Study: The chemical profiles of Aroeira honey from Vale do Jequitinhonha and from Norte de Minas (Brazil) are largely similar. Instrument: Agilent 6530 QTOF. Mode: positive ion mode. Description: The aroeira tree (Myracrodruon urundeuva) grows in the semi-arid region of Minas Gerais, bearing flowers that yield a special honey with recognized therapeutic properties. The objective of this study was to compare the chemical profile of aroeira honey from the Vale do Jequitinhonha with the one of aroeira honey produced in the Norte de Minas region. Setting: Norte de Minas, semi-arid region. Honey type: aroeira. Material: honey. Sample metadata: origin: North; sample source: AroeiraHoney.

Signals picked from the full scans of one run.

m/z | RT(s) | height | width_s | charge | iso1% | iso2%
213.186 | 85 | 1.3e3 | 5 | - | - | -
255.269 | 85 | 1.2e3 | 7 | - | - | -
271.204 | 86 | 1.2e3 | 5 | - | - | -
265.026 | 86 | 1.0e3 | 17 | - | - | -
273.184 | 87 | 1.7e3 | 11 | - | - | -
263.236 | 87 | 1.2e3 | 6 | - | - | -
441.296 | 87 | 1.1e3 | 8 | - | - | -
392.288 | 87 | 1.7e3 | 19 | - | - | -
124.895 | 87 | 1.1e3 | 5 | - | - | -
167.034 | 88 | 2.3e3 | 33 | - | - | -
179.070 | 88 | 1.8e3 | 16 | - | - | -
133.065 | 88 | 1.1e3 | 9 | - | - | -
129.055 | 88 | 1.1e3 | 12 | - | - | -
135.080 | 89 | 1.1e3 | 9 | - | - | -
111.045 | 89 | 1.7e3 | 22 | - | - | -
198.931 | 90 | 1.1e3 | 11 | - | - | -
134.943 | 90 | 1.2e3 | 10 | - | - | -
263.233 | 90 | 1.1e3 | 2 | - | - | -
331.318 | 90 | 1.0e3 | 15 | - | - | -
391.285 | 91 | 4.7e3 | 55 | - | - | -
329.171 | 91 | 1.4e3 | 9 | - | - | -
109.943 | 92 | 1.5e3 | 3 | - | - | -
244.944 | 93 | 1.3e3 | 5 | - | - | -
353.300 | 94 | 1.2e3 | 9 | - | - | -
175.918 | 95 | 1.1e3 | 5 | - | - | -
152.980 | 96 | 1.5e3 | 14 | - | - | -
149.061 | 96 | 1.4e3 | 9 | - | - | -
441.803 | 96 | 1.1e3 | 30 | - | - | -
273.183 | 97 | 1.1e3 | 5 | - | - | -
140.957 | 97 | 2.0e3 | 37 | - | - | -
136.931 | 99 | 4.8e3 | 52 | - | - | -
110.976 | 99 | 1.3e3 | 7 | - | - | -
115.040 | 100 | 1.2e3 | 7 | - | - | -
110.032 | 100 | 1.2e3 | 3 | - | - | -
154.974 | 100 | 1.1e3 | 4 | - | - | -
138.964 | 103 | 3.2e3 | 46 | - | - | -
152.903 | 103 | 1.9e3 | 54 | - | - | -
106.972 | 103 | 1.3e3 | 4 | - | - | -
250.087 | 105 | 1.2e3 | 9 | - | - | -
142.907 | 106 | 1.2e3 | 22 | - | - | -
167.034 | 107 | 1.9e3 | 21 | - | - | -
279.157 | 108 | 2.5e3 | 4 | - | - | -
122.967 | 108 | 1.9e3 | 25 | - | - | -
109.944 | 108 | 1.5e3 | 3 | - | - | -
125.928 | 108 | 1.1e3 | 4 | - | - | -
121.029 | 108 | 4.9e3 | 4 | - | - | -
329.172 | 108 | 1.6e3 | 9 | - | - | -
315.157 | 108 | 1.4e3 | 4 | - | - | -
113.061 | 108 | 1.3e3 | 3 | - | - | -
105.035 | 108 | 1.1e3 | 10 | - | - | -
118.087 | 109 | 2.3e3 | 53 | - | - | -
273.186 | 109 | 1.5e3 | 9 | - | - | -
124.897 | 109 | 1.0e3 | 3 | - | - | -
135.080 | 109 | 1.1e3 | 4 | - | - | -
127.075 | 109 | 1.0e3 | 5 | - | - | -
297.239 | 110 | 1.9e3 | 8 | - | - | -
315.160 | 110 | 1.1e3 | 4 | - | - | -
244.942 | 111 | 1.7e3 | 41 | - | - | -
179.071 | 111 | 1.4e3 | 18 | - | - | -
152.980 | 112 | 1.5e3 | 16 | - | - | -
441.297 | 112 | 1.1e3 | 18 | - | - | -
110.072 | 113 | 2.0e3 | 17 | - | - | -
371.316 | 113 | 1.3e3 | 26 | - | - | -
111.044 | 113 | 1.3e3 | 15 | - | - | -
116.931 | 115 | 1.6e3 | 8 | - | - | -
392.289 | 115 | 1.4e3 | 23 | - | - | -
122.054 | 116 | 1.5e3 | 25 | - | - | -
110.975 | 118 | 1.5e3 | 11 | - | - | -
273.183 | 119 | 1.1e3 | 9 | - | - | -
232.133 | 120 | 2.4e3 | 43 | 1 | 18 | -
109.944 | 121 | 2.2e3 | 4 | - | - | -
149.063 | 121 | 2.0e3 | 7 | - | - | -
122.097 | 121 | 2.8e3 | 4 | - | - | -
125.927 | 121 | 1.2e3 | 5 | - | - | -
124.040 | 121 | 1.2e3 | 5 | - | - | -
106.971 | 121 | 1.2e3 | 4 | - | - | -
118.919 | 122 | 3.7e3 | 50 | - | - | -
113.060 | 122 | 1.0e3 | 12 | - | - | -
141.958 | 122 | 1.4e3 | 16 | - | - | -
129.054 | 122 | 1.2e3 | 16 | - | - | -
273.187 | 123 | 1.1e3 | 7 | - | - | -
133.067 | 123 | 1.1e3 | 4 | - | - | -
240.943 | 124 | 2.3e3 | 25 | - | - | -
161.980 | 124 | 3.1e3 | 5 | - | - | -
241.945 | 124 | 2.0e3 | 15 | - | - | -
168.955 | 124 | 1.1e3 | 10 | - | - | -
329.175 | 124 | 1.1e3 | 7 | - | - | -
143.055 | 125 | 5.2e3 | 3 | - | - | -
249.046 | 125 | 2.8e3 | 5 | - | - | -
231.035 | 125 | 2.1e3 | 4 | - | - | -
116.994 | 125 | 1.8e3 | 5 | - | - | -
112.955 | 125 | 1.7e3 | 17 | - | - | -
162.905 | 125 | 1.5e3 | 4 | - | - | -
441.300 | 125 | 1.4e3 | 4 | - | - | -
118.992 | 125 | 1.3e3 | 5 | - | - | -
114.969 | 125 | 1.1e3 | 5 | - | - | -
224.905 | 125 | 1.0e3 | 4 | - | - | -
198.940 | 125 | 5.2e3 | 3 | - | - | -
173.934 | 125 | 4.8e3 | 4 | - | - | -
166.959 | 125 | 4.1e3 | 6 | - | - | -
